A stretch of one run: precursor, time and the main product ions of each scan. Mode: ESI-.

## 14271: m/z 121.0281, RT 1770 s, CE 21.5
(50.5786, 3) / (59.8130, 3) / (69.5274, 45) / (78.3166, 3) / (96.2904, 3) / (97.2686, 4) / (121.0281, 100)

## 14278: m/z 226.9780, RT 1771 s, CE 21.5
(68.9942, 7) / (112.9842, 100)

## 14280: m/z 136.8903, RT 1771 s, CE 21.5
(93.0328, 10) / (93.0442, 5) / (136.8905, 100)

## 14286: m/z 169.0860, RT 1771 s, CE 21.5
(71.0487, 9) / (125.0596, 7) / (125.0957, 100) / (134.8643, 9) / (169.0860, 32)

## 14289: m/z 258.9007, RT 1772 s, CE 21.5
(99.9245, 6) / (112.9838, 4) / (164.8881, 67) / (200.8581, 100) / (217.2410, 4) / (226.8070, 8)

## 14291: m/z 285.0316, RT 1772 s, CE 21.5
(112.9843, 11) / (158.8895, 9) / (252.8769, 100)

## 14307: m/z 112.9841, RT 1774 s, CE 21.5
(59.0487, 2) / (68.9942, 100) / (112.9841, 10)

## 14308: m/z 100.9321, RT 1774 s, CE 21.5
(52.0490, 2) / (58.0501, 2) / (100.9321, 100)

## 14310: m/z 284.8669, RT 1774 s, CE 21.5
(112.9841, 11) / (158.8894, 10) / (252.8768, 100) / (284.8656, 3)

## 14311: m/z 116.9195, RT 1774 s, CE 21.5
(73.0278, 12) / (99.9243, 100) / (100.9243, 9)

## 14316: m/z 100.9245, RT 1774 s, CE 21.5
(51.9379, 3) / (100.9244, 100)

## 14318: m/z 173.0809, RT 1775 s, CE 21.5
(59.0123, 7) / (78.9531, 14) / (104.8668, 6) / (111.0800, 74) / (112.9843, 21) / (129.8780, 24) / (173.0809, 100)

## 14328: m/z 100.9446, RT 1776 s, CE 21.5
(52.9951, 3) / (70.9368, 7) / (70.9410, 11) / (100.9445, 100)

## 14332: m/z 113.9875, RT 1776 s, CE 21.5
(57.0330, 4) / (59.0487, 5) / (68.9942, 100) / (69.9975, 80) / (97.9299, 5) / (113.9876, 17)

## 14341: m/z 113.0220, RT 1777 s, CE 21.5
(68.9942, 100)

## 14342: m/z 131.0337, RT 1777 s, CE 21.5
(53.0768, 33) / (85.0643, 38) / (87.0436, 100) / (99.9242, 59) / (113.9245, 82) / (131.0336, 63)

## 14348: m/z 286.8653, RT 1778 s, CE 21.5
(112.9843, 5) / (160.8880, 9) / (163.9772, 2) / (254.8751, 100) / (254.9024, 5) / (282.0891, 2) / (286.8636, 2)

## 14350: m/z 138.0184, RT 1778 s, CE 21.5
(71.0056, 4) / (89.1138, 3) / (108.0200, 9) / (138.0183, 100)

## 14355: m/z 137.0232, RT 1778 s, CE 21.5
(82.9460, 11) / (93.0332, 68) / (93.0443, 49) / (137.0230, 100)

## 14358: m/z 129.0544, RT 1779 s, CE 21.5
(62.4258, 42) / (69.1416, 32) / (71.1593, 47) / (71.1648, 100) / (71.1684, 91) / (80.9059, 32) / (85.0280, 63)

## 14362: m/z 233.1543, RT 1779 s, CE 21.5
(70.8969, 3) / (70.9011, 5) / (83.0489, 2) / (112.9841, 13) / (137.0026, 2) / (138.9989, 29) / (142.0279, 1) / (151.0816, 1) / (157.8838, 2) / (159.8927, 2) / (165.1073, 1) / (188.9409, 5) / (200.9392, 7) / (201.8797, 3) / (201.9400, 5) / (233.1543, 100)

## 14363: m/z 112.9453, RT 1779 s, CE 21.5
(68.9942, 100)

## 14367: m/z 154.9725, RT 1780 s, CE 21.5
(58.9899, 12) / (60.9856, 25) / (68.9942, 16) / (70.0841, 12) / (112.9841, 100)

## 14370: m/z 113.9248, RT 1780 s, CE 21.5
(57.0329, 3) / (59.0487, 7) / (68.9942, 100) / (69.9976, 96) / (97.9296, 4) / (113.9248, 28)

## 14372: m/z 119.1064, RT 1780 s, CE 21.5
(61.9868, 73) / (78.0203, 53) / (93.9944, 51) / (100.9243, 100) / (101.9219, 97)

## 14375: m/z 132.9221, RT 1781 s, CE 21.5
(100.9324, 7) / (115.9192, 100) / (116.9193, 4) / (132.9220, 19)

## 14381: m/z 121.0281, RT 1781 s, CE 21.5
(56.6599, 3) / (62.1810, 4) / (70.6120, 15) / (70.6163, 8) / (75.5917, 3) / (91.9759, 3) / (121.0281, 100)

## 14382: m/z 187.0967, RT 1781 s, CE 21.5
(115.9194, 3) / (125.0957, 41) / (142.8970, 10) / (143.8979, 12) / (158.8919, 16) / (159.8927, 19) / (159.9036, 3) / (176.9988, 3) / (187.0968, 100)

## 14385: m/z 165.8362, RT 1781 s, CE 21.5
(51.9139, 4) / (71.1640, 7) / (71.1677, 15) / (97.8460, 4) / (122.6192, 5) / (123.6909, 5) / (153.3835, 5) / (165.8363, 100)

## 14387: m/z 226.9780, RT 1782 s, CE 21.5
(68.9942, 8) / (112.9841, 100)

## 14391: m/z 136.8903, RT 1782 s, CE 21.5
(76.0180, 1) / (93.0332, 10) / (93.0381, 2) / (93.0443, 7) / (136.8904, 100)

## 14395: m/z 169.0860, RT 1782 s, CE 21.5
(69.0329, 5) / (71.0486, 9) / (96.0937, 5) / (125.0593, 6) / (125.0957, 100) / (129.9719, 5) / (133.8791, 6) / (134.8643, 12) / (138.9968, 5) / (169.0862, 31)

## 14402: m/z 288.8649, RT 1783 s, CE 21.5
(162.8872, 11) / (256.8748, 100) / (288.8649, 3)

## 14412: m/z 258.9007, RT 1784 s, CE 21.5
(55.9989, 4) / (99.9243, 6) / (112.9841, 6) / (164.8879, 79) / (200.8581, 100) / (226.8079, 7)

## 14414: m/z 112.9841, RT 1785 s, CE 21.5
(68.9942, 100) / (112.9842, 10)

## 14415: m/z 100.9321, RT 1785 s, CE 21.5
(53.0012, 2) / (53.0182, 2) / (74.9868, 2) / (100.9320, 100)

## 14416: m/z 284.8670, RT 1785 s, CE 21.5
(112.9842, 11) / (158.8895, 9) / (252.8768, 100) / (284.8672, 3)

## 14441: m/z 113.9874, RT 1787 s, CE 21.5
(59.0488, 6) / (68.9942, 100) / (69.9975, 84) / (97.9301, 4) / (113.9875, 17)

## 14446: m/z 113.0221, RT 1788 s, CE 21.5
(68.9942, 100)

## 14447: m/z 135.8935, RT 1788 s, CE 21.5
(53.5140, 4) / (70.8291, 11) / (70.8334, 14) / (79.7210, 4) / (101.7377, 4) / (135.8934, 100)

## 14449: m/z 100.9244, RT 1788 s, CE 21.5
(70.9389, 21) / (100.9245, 100)

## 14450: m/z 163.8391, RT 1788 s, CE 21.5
(163.8391, 100) / (163.8693, 7) / (163.8877, 19) / (163.9005, 4) / (164.0344, 5)

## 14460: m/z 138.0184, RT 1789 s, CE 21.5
(52.0531, 3) / (60.9856, 3) / (74.0932, 3) / (95.0860, 2) / (96.9582, 3) / (108.0200, 7) / (138.0184, 100)

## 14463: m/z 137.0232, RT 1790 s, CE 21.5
(77.9100, 15) / (93.0329, 100) / (93.0443, 74) / (117.9922, 15) / (137.0228, 77)

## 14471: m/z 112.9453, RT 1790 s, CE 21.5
(68.9942, 100)

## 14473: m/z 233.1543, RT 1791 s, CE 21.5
(83.0488, 2) / (101.9316, 2) / (112.9841, 9) / (137.0031, 2) / (138.9987, 26) / (159.8922, 2) / (176.9415, 4) / (177.9565, 2) / (188.9418, 5) / (200.9392, 6) / (201.8797, 3) / (201.9403, 6) / (217.9404, 2) / (218.9822, 2) / (233.1542, 100)

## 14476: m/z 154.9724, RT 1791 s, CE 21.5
(58.9899, 13) / (60.9856, 24) / (68.9942, 15) / (70.8789, 4) / (70.8832, 6) / (101.0369, 3) / (111.0430, 2) / (111.0802, 3) / (112.9841, 100)

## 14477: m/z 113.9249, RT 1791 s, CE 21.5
(59.0487, 5) / (68.9942, 100) / (69.9976, 89) / (97.9298, 4) / (113.9247, 26)

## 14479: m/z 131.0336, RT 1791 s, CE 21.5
(69.0067, 30) / (77.1062, 29) / (78.9048, 31) / (85.0643, 53) / (87.0436, 96) / (99.9240, 57) / (113.9246, 100)

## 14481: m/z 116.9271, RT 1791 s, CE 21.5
(73.0281, 1) / (99.9243, 8) / (100.9241, 1) / (116.9271, 100)

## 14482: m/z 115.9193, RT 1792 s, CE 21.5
(97.9299, 1) / (99.9243, 13) / (115.9193, 100)

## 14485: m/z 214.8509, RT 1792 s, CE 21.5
(120.9209, 3) / (182.8591, 100) / (214.8487, 17)

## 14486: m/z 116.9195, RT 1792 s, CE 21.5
(73.0279, 11) / (99.9243, 100) / (100.9243, 8)

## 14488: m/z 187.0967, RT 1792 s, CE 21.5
(53.0045, 2) / (70.0981, 28) / (99.9241, 4) / (101.9788, 3) / (125.0957, 50) / (142.8969, 10) / (143.8979, 12) / (158.8916, 18) / (159.8928, 19) / (187.0967, 100)

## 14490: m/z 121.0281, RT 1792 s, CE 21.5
(96.9708, 2) / (103.0674, 2) / (121.0281, 100)

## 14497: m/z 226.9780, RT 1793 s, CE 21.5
(68.9942, 7) / (112.9841, 100)

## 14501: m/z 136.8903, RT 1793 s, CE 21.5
(93.0330, 7) / (93.0443, 7) / (136.8905, 100)

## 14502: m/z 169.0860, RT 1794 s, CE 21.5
(71.0486, 9) / (79.9714, 5) / (85.9943, 6) / (115.1420, 4) / (123.0801, 5) / (125.0593, 8) / (125.0957, 100) / (134.8639, 13) / (169.0858, 20)

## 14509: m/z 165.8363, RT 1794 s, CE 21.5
(122.0316, 5) / (124.8674, 4) / (150.9353, 4) / (165.8362, 100)

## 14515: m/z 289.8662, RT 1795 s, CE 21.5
(163.8889, 10) / (257.8762, 100) / (289.8644, 3)

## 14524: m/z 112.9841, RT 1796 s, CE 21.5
(59.0486, 2) / (68.9942, 100) / (112.9841, 11)

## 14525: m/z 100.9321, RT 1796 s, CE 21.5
(99.9243, 32) / (100.9244, 56) / (100.9320, 100) / (100.9445, 72)

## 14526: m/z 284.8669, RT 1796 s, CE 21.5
(112.9839, 10) / (158.8892, 10) / (252.8767, 100) / (284.8676, 3)

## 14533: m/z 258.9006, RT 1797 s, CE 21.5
(69.0044, 5) / (86.0231, 4) / (164.8879, 83) / (200.8581, 100) / (226.8066, 10)

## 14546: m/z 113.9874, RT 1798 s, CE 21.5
(57.0329, 3) / (59.0486, 6) / (68.9942, 100) / (69.9975, 80) / (97.9296, 3) / (113.9875, 18)

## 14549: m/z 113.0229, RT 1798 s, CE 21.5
(68.9942, 100)

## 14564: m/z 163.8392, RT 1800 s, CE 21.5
(76.0908, 4) / (100.9799, 5) / (119.0488, 7) / (120.0437, 8) / (163.8391, 100)

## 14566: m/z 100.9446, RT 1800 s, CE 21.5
(53.0804, 3) / (100.9445, 100)

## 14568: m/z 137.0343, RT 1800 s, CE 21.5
(93.0329, 81) / (93.0442, 100) / (119.8558, 25) / (137.0334, 42)

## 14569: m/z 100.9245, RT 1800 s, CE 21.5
(97.0470, 4) / (100.9244, 100)

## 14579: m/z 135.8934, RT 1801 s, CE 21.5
(70.2312, 24) / (70.2356, 30) / (84.4615, 5) / (105.5741, 6) / (135.8935, 100)

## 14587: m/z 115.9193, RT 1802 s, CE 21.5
(99.9243, 13) / (115.9193, 100)

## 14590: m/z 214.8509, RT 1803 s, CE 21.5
(70.9015, 3) / (120.9209, 2) / (182.8590, 100) / (214.8484, 18)

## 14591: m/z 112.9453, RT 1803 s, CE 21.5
(68.9942, 100)

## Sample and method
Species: Solanum lycopersicum
Mass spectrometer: Thermo Q Exactive Plus Orbitrap
Study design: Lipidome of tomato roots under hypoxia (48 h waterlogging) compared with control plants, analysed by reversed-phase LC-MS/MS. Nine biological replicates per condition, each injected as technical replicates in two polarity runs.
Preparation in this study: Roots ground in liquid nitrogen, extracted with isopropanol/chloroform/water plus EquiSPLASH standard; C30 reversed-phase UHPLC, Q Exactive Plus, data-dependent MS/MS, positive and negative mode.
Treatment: control (no waterlogging)
Extract: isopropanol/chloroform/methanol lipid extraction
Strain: Moneymaker
Material: roots
Method: C30 reversed phase, negative mode
Study: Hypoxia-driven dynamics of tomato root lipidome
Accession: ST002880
